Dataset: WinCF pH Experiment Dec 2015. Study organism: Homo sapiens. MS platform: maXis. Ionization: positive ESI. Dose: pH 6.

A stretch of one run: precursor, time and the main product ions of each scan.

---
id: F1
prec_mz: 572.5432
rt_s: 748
mz: [96.0805, 124.0875, 135.0034, 147.1198, 174.9438, 197.1187, 249.1794, 255.2409, 255.2663, 256.2616, 257.2521, 283.2639, 283.3055, 284.2664, 304.2799, 311.2914, 312.2941, 312.3668, 378.0213, 441.4277, 570.5405, 570.5917]
intensity: [31, 34, 31, 51, 39, 35, 35, 33, 37, 72, 31, 68, 38, 59, 35, 1000, 294, 59, 48, 31, 96, 101]

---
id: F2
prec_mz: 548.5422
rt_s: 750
mz: [155.1381, 166.1035, 239.0923, 264.2651, 265.1051, 270.1328, 270.2806, 270.3136, 282.3112, 292.3124, 306.7607, 314.3135, 372.9690, 464.5209, 487.4438, 492.5434, 494.5747, 532.5450, 545.5442, 545.5868, 546.4632, 546.5632]
intensity: [151, 184, 158, 1000, 163, 161, 140, 289, 163, 175, 142, 161, 179, 196, 140, 242, 187, 182, 170, 214, 156, 214]

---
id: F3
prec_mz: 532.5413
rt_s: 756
mz: [149.0948, 155.1804, 164.0681, 165.0550, 167.0711, 173.1301, 184.8872, 245.0590, 264.2581, 267.1031, 268.2946, 270.9834, 277.1309, 299.0664, 367.2101, 385.2393, 418.2609, 425.4266, 470.2247, 471.4491, 515.4037, 532.5464]
intensity: [140, 216, 119, 116, 130, 144, 149, 121, 140, 142, 188, 121, 126, 121, 144, 137, 133, 116, 116, 137, 135, 1000]

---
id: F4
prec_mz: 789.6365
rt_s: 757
mz: [107.9668, 158.1163, 165.1061, 183.1620, 184.0720, 185.0721, 223.1022, 271.1929, 494.5659, 495.5802, 497.5490, 504.6826, 592.5707, 603.5189, 611.5843, 649.4680, 728.6074, 729.6217, 730.6587, 787.6023, 787.7104, 787.7892]
intensity: [111, 95, 99, 119, 1000, 146, 97, 117, 221, 113, 99, 97, 105, 99, 101, 97, 152, 101, 103, 290, 176, 99]

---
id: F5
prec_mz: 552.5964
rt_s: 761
mz: [176.0665, 254.2827, 255.2855, 266.2824, 268.2941, 270.3104, 282.3146, 283.3139, 296.2894, 296.3310, 310.3366, 464.5277, 493.5359, 494.5599, 495.5649, 506.5680, 533.5604, 534.5661, 549.6107, 550.5580, 550.5951, 552.6015]
intensity: [178, 341, 187, 156, 191, 174, 1000, 241, 197, 254, 178, 200, 256, 223, 208, 360, 282, 206, 171, 143, 560, 432]

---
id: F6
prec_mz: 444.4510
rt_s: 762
mz: [105.1184, 110.0939, 113.1074, 123.0312, 123.0945, 131.0851, 133.1324, 134.9921, 146.1091, 155.0535, 166.0980, 172.0716, 175.1441, 178.9849, 179.0966, 184.9730, 251.0916, 299.1650, 329.1670, 391.8247, 432.2215, 444.4515]
intensity: [115, 122, 129, 115, 142, 139, 107, 115, 109, 109, 107, 113, 105, 139, 174, 139, 129, 161, 107, 142, 124, 1000]

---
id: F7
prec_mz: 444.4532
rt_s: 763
mz: [113.0968, 122.0622, 124.0779, 125.0586, 162.0525, 162.9946, 167.0292, 176.0744, 198.1475, 201.1587, 205.1197, 272.1386, 279.0856, 299.2061, 312.2858, 355.2092, 386.3269, 393.9879, 402.2023, 442.2433, 442.3437, 444.4535]
intensity: [57, 80, 81, 89, 88, 64, 66, 93, 89, 54, 75, 50, 88, 84, 71, 70, 80, 62, 73, 53, 52, 1000]

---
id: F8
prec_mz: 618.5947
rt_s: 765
mz: [104.1101, 110.0691, 111.1143, 119.0895, 133.0890, 149.1187, 190.1651, 191.1781, 264.2676, 283.2831, 284.2907, 293.1273, 299.2961, 306.2867, 307.2794, 336.3217, 381.2531, 494.5768, 559.5139, 616.5329, 616.6274, 618.5956]
intensity: [113, 153, 113, 110, 137, 104, 110, 110, 148, 110, 190, 122, 103, 165, 172, 129, 118, 108, 117, 156, 148, 1000]

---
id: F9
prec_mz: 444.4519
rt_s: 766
mz: [125.0947, 127.0858, 133.0939, 135.0019, 137.0864, 165.0345, 173.1326, 181.0795, 196.0858, 215.1833, 221.2000, 232.1264, 285.1337, 291.2726, 330.1501, 364.6583, 377.2626, 404.3398, 442.2327, 442.2829, 442.4167, 444.4567]
intensity: [66, 74, 72, 72, 80, 121, 74, 76, 63, 96, 55, 80, 70, 86, 60, 51, 80, 63, 60, 64, 85, 1000]

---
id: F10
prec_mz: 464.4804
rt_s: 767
mz: [97.1029, 104.9680, 134.9996, 168.1211, 179.1133, 182.1940, 182.2128, 184.9818, 190.0943, 228.2327, 233.1816, 242.2477, 253.0968, 254.2747, 261.1281, 280.2949, 283.1533, 294.3089, 299.3185, 312.3249, 406.2328, 418.3625]
intensity: [247, 185, 205, 185, 226, 229, 243, 216, 274, 199, 188, 438, 233, 291, 205, 346, 212, 188, 209, 1000, 223, 199]

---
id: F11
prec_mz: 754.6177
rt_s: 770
mz: [122.0696, 148.9980, 163.0818, 181.0463, 181.0798, 184.0718, 202.1084, 225.0577, 248.2095, 253.0688, 254.0760, 271.0782, 272.0806, 280.1577, 327.1809, 427.1183, 495.3330, 541.5604, 557.5385, 619.5063, 688.6117, 752.7802]
intensity: [97, 84, 75, 244, 116, 209, 80, 75, 81, 1000, 99, 239, 102, 77, 78, 78, 89, 104, 83, 77, 103, 116]

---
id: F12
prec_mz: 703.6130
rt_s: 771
mz: [97.0756, 99.0460, 111.0938, 114.0954, 138.0565, 149.0271, 175.1555, 184.0701, 185.0759, 194.0925, 195.1324, 227.1771, 458.2367, 475.3780, 494.5761, 495.5917, 531.6563, 641.5574, 643.6069, 701.5637, 701.5880, 703.6207]
intensity: [126, 135, 145, 156, 140, 165, 165, 1000, 167, 140, 124, 124, 122, 142, 172, 142, 174, 183, 223, 408, 316, 592]
